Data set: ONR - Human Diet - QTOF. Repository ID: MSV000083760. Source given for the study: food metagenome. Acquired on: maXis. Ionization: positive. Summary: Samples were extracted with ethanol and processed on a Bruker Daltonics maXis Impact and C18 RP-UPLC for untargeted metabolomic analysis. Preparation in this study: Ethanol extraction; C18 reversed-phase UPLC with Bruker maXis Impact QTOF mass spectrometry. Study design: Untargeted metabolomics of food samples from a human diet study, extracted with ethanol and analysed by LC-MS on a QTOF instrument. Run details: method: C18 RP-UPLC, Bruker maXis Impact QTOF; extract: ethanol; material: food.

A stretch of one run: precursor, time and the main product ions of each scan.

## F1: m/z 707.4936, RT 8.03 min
135.0023:45 184.0728:999 185.0760:81 186.0790:32 652.3548:40 704.4498:64 705.4548:60 707.4880:622

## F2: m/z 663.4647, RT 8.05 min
184.0752:374 622.0308:71 663.4628:999

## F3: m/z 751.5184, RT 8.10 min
283.2596:43 493.3854:112 751.5175:999

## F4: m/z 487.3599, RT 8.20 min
263.0497:62 319.1093:112 320.1143:24 375.1730:167 376.1762:28 431.2324:25 487.3604:999

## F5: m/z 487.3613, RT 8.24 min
158.9609:23 263.0469:127 319.1114:338 320.1137:90 375.1720:521 376.1795:118 377.1716:40 431.2381:81 487.3607:999

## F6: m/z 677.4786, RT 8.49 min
81.0699:51 184.0730:537 577.5105:116 675.4254:48 677.4802:999

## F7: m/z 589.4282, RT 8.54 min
411.3636:114 558.0256:44 587.5469:56 589.4290:999

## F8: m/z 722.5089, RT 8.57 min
184.0742:999 185.0819:46 313.2748:47 602.5190:55 621.4794:44 623.5050:57 690.4723:113 691.4761:55 722.5043:143

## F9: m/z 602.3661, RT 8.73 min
80.9487:39 184.0736:40 309.2796:85 602.3616:999

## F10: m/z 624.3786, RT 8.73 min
393.9715:24 455.9886:21 475.9950:25 477.9899:38 540.0076:107 558.0177:34 622.0290:999

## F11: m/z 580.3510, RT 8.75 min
67.0548:26 80.9486:46 309.2799:110 310.2803:40 578.6597:35 580.3504:999

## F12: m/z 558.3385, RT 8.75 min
309.2775:74 558.3368:999

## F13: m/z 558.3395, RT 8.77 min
309.2800:83 555.5289:42 558.3380:999

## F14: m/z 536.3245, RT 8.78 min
135.0003:43 256.2650:47 309.2802:89 311.2900:69 536.3243:999

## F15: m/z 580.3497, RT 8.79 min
309.2745:999 577.5248:704

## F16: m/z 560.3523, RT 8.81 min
144.0761:37 309.2770:151 558.3282:45 560.3542:999

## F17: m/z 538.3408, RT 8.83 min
144.0775:47 200.9559:36 256.2647:104 283.2730:41 284.2934:67 309.2794:88 310.2770:46 311.2943:45 536.3293:45 538.3411:999

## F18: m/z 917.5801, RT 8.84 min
917.5802:999

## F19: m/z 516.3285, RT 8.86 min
256.2650:76 283.2694:69 284.2670:79 309.2796:77 513.5090:77 516.3257:999

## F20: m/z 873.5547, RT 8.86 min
146.9825:26 184.0738:84 409.7399:23 751.5165:24 810.5998:46 811.6001:24 870.5419:22 873.5543:999

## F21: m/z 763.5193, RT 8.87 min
124.9985:43 184.0731:999 185.0764:54 625.5063:30 760.5864:65 761.5809:35 763.5175:273

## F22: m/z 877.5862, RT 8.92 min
184.0712:13 309.2879:16 810.5956:14 811.6025:15 877.5872:999

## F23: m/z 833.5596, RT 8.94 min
146.9807:24 184.0751:29 309.2849:20 833.5598:999

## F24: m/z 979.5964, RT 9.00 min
263.2414:15 282.2831:20 306.2803:202 307.2795:46 575.5026:102 576.5034:44 683.3619:37 684.3624:15 699.3486:30 810.5910:18 979.5975:999

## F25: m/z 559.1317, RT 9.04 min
135.0019:24 223.0633:46 225.0585:22 227.0390:17 281.0521:32 284.0511:21 285.0097:24 299.0572:21 301.0640:20 355.0668:25 356.0665:21 357.0665:40 358.0692:30 559.1314:999

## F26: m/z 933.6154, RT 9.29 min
95.0864:59 187.1507:47 239.2400:72 243.2103:76 261.2229:407 262.2253:61 313.2733:999 314.2758:157 335.2595:782 336.2617:192 573.4873:337 574.4904:94 591.4978:312 592.5049:76

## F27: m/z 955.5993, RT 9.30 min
146.9839:27 184.0733:28 337.2735:38 606.5804:26 613.4796:54 699.3574:48 810.5963:37 835.6608:29 955.5958:999

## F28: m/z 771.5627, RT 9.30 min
184.0732:999 184.8914:50 261.2263:78 270.2428:94 313.2704:105 335.2626:48 603.5364:102 628.5290:56 631.4885:67

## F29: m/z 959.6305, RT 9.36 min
184.0711:90 261.2192:214 262.2286:66 335.2584:576 336.2604:141 337.2782:81 339.2900:999 340.2947:241 341.2941:103 599.5065:329 600.5020:126 617.5117:374 618.5137:143 956.6160:92

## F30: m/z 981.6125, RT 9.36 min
146.9817:68 306.2804:655 307.2850:159 308.2948:75 339.2939:38 575.5005:350 576.5056:159 577.5146:62 810.5950:102 811.6026:64 977.5895:41 978.5908:40 979.5682:67 981.6089:999

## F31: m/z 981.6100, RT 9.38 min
123.1180:50 282.2806:89 284.8563:50 306.2788:831 307.2864:165 308.2973:119 575.5043:435 576.5074:225 577.5152:114 810.6015:59 979.5891:50 981.6125:999

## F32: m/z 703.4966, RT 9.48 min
149.1323:37 184.0717:248 263.2374:35 575.5041:155 576.5180:54 577.4940:25 603.5373:139 604.5385:48 606.5544:32 703.4968:999

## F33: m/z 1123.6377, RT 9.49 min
980.6152:58 1123.6393:999

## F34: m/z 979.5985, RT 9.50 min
146.9822:67 184.0778:81 282.2779:77 306.2798:999 307.2799:174 308.2980:109 575.5041:496 576.5052:243 577.5178:97 699.3523:81 778.6044:61 810.5997:110 811.6060:79 979.6020:960

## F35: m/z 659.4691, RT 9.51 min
495.2626:82 551.3309:41 659.4708:999

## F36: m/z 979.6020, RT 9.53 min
133.1011:53 146.9814:54 282.2820:161 306.2782:999 307.2818:157 308.2946:76 575.5045:529 576.5152:143 577.5121:176 599.4977:83 810.6034:127 979.6011:311

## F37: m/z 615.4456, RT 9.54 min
335.2630:46 540.0094:37 615.4446:999

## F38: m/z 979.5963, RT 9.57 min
184.0720:7 282.2830:13 304.2598:14 306.2793:124 307.2837:28 308.2931:17 575.5035:73 576.5054:27 577.5101:9 699.3581:51 700.3503:19 751.5169:9 810.5930:16 979.5978:999

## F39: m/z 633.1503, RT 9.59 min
73.0479:19 223.0627:32 225.0592:29 227.0397:20 281.0535:22 283.0501:33 285.0086:23 300.0607:17 355.0712:44 356.0702:45 357.0691:115 361.0274:25 631.4436:20 633.1501:999

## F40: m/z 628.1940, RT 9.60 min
73.0469:180 223.0641:508 225.0435:165 266.9992:238 281.0507:353 282.0559:109 285.0082:207 299.0625:211 341.0195:179 355.0701:999 356.0699:364 357.0677:161 359.0295:119 371.1034:135

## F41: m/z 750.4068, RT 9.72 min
184.0737:112 285.8169:35 578.5210:41 606.5480:37 607.5642:82 623.5021:49 693.3585:45 709.3803:999 710.3840:606 711.3870:773 712.3839:222 713.3997:33 747.5120:34 747.5540:52

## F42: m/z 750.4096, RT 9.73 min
148.9972:38 184.0752:71 313.2745:37 605.5548:39 623.5131:36 693.3459:40 709.3782:999 710.3867:574 711.3784:631 712.3876:218 748.4847:43

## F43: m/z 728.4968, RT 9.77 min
184.0727:110 284.8132:45 337.2734:52 339.2902:53 393.2912:49 601.5192:111 602.5272:46 605.5558:45 685.4334:264 686.4404:194 728.4964:999

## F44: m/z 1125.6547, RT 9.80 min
337.2750:9 339.2923:6 413.2695:5 440.1807:5 618.5175:6 845.4099:40 846.4225:14 1125.6538:999

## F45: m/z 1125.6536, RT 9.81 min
163.0591:7 337.2785:7 338.2745:9 617.5135:6 618.5125:9 845.4178:27 846.4170:21 1125.6531:999

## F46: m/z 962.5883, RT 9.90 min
365.1075:22 617.5034:12 681.3469:70 682.3561:19 683.3668:81 684.3669:15 685.3726:13 736.5486:12 799.5415:20 800.5414:11 962.5896:999

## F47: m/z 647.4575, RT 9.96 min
147.1174:35 163.0403:76 189.1662:36 252.2659:32 264.2682:173 282.2854:33 284.8131:59 347.1749:191 348.1775:81 441.2954:135 591.4008:43 647.4588:999

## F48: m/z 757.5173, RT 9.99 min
121.0986:26 124.9984:36 184.0738:999 185.0760:23 284.8130:20 617.5914:29 659.6010:31 712.3957:24 713.3868:65 714.4013:21 757.5152:542

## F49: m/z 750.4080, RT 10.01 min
184.0726:36 284.8144:26 606.5486:25 607.5673:34 624.5029:21 693.3594:25 695.3528:34 709.3781:999 710.2891:27 710.3866:491 711.3801:537 712.3832:210 713.4048:28

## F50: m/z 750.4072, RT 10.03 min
148.9976:43 184.0739:35 577.5246:22 607.5709:35 693.3373:33 709.3792:999 710.3856:499 711.3832:516 712.3809:209 713.3878:38

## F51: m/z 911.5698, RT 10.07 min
283.0174:33 305.9767:142 306.9807:30 683.3571:30 909.5438:43 909.5963:33 911.5702:999

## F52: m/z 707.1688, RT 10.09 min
223.0618:31 268.0001:18 281.0538:26 285.0082:14 299.0576:17 301.0621:23 341.0185:16 343.0148:18 355.0719:49 356.0717:25 357.0699:62 361.0266:19 371.0992:20 707.1693:999

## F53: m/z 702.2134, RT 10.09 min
223.0643:532 262.2530:262 281.0516:416 285.0095:287 299.0617:334 341.0201:327 355.0703:999 356.0690:320 357.0683:174 359.0262:314 371.0994:361 429.0883:230 575.5019:248 603.5350:233

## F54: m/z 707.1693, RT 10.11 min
184.0744:71 223.0639:42 285.0092:68 341.0169:44 355.0696:47 357.0710:65 358.0694:41 374.1119:41 606.5527:45 707.1693:999

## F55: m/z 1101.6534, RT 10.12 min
845.4203:21 1101.6545:999

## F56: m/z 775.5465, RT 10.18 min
117.0913:101 157.1040:68 184.0733:999 233.1743:111 441.2958:88 447.2897:150 505.3394:117 563.3751:119 603.5403:123 604.5417:80 621.4194:104 633.5850:184 634.5947:73 679.4663:78

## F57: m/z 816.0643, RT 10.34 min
104.1072:22 184.0733:999 185.0753:70 631.5668:24 675.5562:23 813.6868:20 814.5423:34 816.0606:682

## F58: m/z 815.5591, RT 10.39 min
86.0974:20 124.9996:26 184.0735:999 185.0768:84 284.8189:21 631.5637:21 675.5536:34 815.5601:829

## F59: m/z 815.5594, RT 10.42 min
125.0007:21 184.0735:999 185.0746:41 631.5664:31 673.6180:28 815.5581:459

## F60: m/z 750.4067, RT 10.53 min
148.9965:30 184.0744:27 575.4983:21 607.5679:29 623.4941:28 693.3532:20 709.3803:999 710.3841:458 711.3798:561 712.3807:217 713.3868:24

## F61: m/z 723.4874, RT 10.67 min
120.9653:84 163.0385:999 164.0420:126 262.2527:202 263.2572:64 603.5352:83 604.5389:62 607.3880:67 625.5161:174 626.5142:67 663.4482:85 685.4329:155 721.4823:79 723.4924:138

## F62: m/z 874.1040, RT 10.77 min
702.5784:17 872.5886:22 874.1020:999

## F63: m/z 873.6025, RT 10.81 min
184.0749:23 215.1472:22 447.2887:31 702.5621:22 873.6026:999

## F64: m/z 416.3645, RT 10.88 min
95.0848:27 119.0855:23 123.0803:47 150.0677:195 151.0754:999 152.0801:122 164.0821:28 173.0943:21 177.0917:61 191.1065:205 192.1098:30 205.1228:46 416.3653:291

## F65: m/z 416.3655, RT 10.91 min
111.0447:38 119.0857:121 122.0705:71 135.0809:49 150.0674:290 151.0747:999 152.0793:137 164.0854:39 177.0912:59 191.1069:226 205.1220:41 416.3677:239

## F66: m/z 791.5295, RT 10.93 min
181.0809:40 184.0727:545 185.0766:37 337.2789:26 483.2832:32 511.2830:102 535.2886:141 615.5002:69 616.4957:30 788.6130:29 789.6033:30 791.5286:999

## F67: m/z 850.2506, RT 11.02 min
223.0642:228 281.0508:295 285.0117:90 299.0627:237 341.0173:145 355.0705:999 356.0703:366 357.0675:161 359.0292:243 371.1003:337 372.1010:155 429.0895:270 430.0880:113 445.1220:123

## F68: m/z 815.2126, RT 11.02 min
147.0647:195 149.0462:188 221.0854:282 239.0940:400 267.0006:233 281.0505:308 285.0081:213 299.0637:378 341.0225:163 355.0714:999 356.0704:354 357.0707:259 359.0287:205 415.0355:157

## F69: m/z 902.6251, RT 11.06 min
902.4894:42 902.6238:968 903.1219:999

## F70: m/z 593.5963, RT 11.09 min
251.1257:31 282.2824:52 309.3262:241 310.3120:999 311.3143:252 312.3247:66 327.3392:377 328.3377:43 339.2933:40 590.4277:34 593.5931:89

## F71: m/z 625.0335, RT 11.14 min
393.9711:24 455.9878:21 475.9931:23 477.9901:45 540.0059:116 558.0168:36 622.0286:999 623.0315:181

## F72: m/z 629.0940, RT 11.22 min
174.0802:33 266.9992:37 323.1436:30 355.0698:32 389.2438:41 627.2532:32 627.5381:45 629.0931:999

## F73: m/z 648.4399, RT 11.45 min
81.0693:13 115.9664:12 335.1587:13 447.2936:35 648.4400:999

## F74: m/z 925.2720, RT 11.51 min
223.0649:136 281.0498:127 299.0628:212 341.0179:174 355.0710:999 356.0720:283 357.0684:232 359.0305:217 371.0995:310 372.1036:159 373.1040:86 429.0904:282 430.0862:81 445.1180:81

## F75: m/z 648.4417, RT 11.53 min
80.9481:9 117.9603:12 380.2500:12 389.2497:14 438.2945:11 447.2975:10 554.3577:11 645.4317:9 645.4908:9 648.4406:999

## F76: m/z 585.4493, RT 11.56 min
235.1337:19 529.3872:41 530.3928:26 558.0153:46 582.3779:20 585.4484:999

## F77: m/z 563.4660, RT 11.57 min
153.0544:113 191.1101:65 209.0834:104 209.1175:999 210.1232:84 237.1115:638 238.1160:78 282.2789:132 299.3049:65 310.3174:103 327.3331:73 560.3786:59 561.3203:61 561.3954:213

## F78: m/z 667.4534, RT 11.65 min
137.0582:35 193.0852:33 311.2982:28 665.4390:44 667.4509:999

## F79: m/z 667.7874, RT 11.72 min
265.1083:6 321.1696:7 323.1464:7 389.2506:12 409.2671:7 438.2866:12 447.2962:7 496.3342:7 554.3603:8 667.7875:999

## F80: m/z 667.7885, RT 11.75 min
115.9620:6 117.0895:5 158.9868:6 181.0848:5 351.7277:6 389.2510:5 409.2679:7 438.2925:7 447.2949:6 468.3090:5 505.3358:7 641.4284:6 667.7863:999

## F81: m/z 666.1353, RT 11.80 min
138.1262:510 175.1325:510 209.0822:704 342.7224:603 389.2477:664 438.2938:711 447.2917:965 467.3102:999 467.8056:650 495.2595:644 496.2715:523 554.3741:697 603.4171:724 607.3920:537

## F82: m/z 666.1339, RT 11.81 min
237.1092:807 311.2979:705 365.1011:561 381.2557:575 437.1737:527 438.2859:568 439.1982:602 447.2925:855 467.3076:999 495.2586:725

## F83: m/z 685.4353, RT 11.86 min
685.4352:999

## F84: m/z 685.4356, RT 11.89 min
685.4357:999

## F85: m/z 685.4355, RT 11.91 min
685.4356:999

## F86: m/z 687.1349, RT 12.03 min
389.2475:12 616.4980:14 685.4348:454 687.1342:999

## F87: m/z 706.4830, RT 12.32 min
193.0830:12 255.1211:12 438.2873:10 438.7860:9 505.3372:11 706.4811:999

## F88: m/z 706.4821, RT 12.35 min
237.1060:7 438.2853:9 467.3144:8 468.3100:8 505.3298:7 525.8469:10 583.8867:8 621.4233:6 679.4606:7 687.1319:7 703.5464:8 706.4800:999

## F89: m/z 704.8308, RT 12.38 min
331.2112:490 409.2668:646 438.2863:497 496.3377:999

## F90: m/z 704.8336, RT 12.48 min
438.2862:816 467.2977:972 467.8117:999 496.3329:697 612.9165:706 679.4656:962

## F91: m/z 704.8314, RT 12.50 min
117.0922:497 438.2874:999 467.3092:531 525.3584:457 679.4592:588
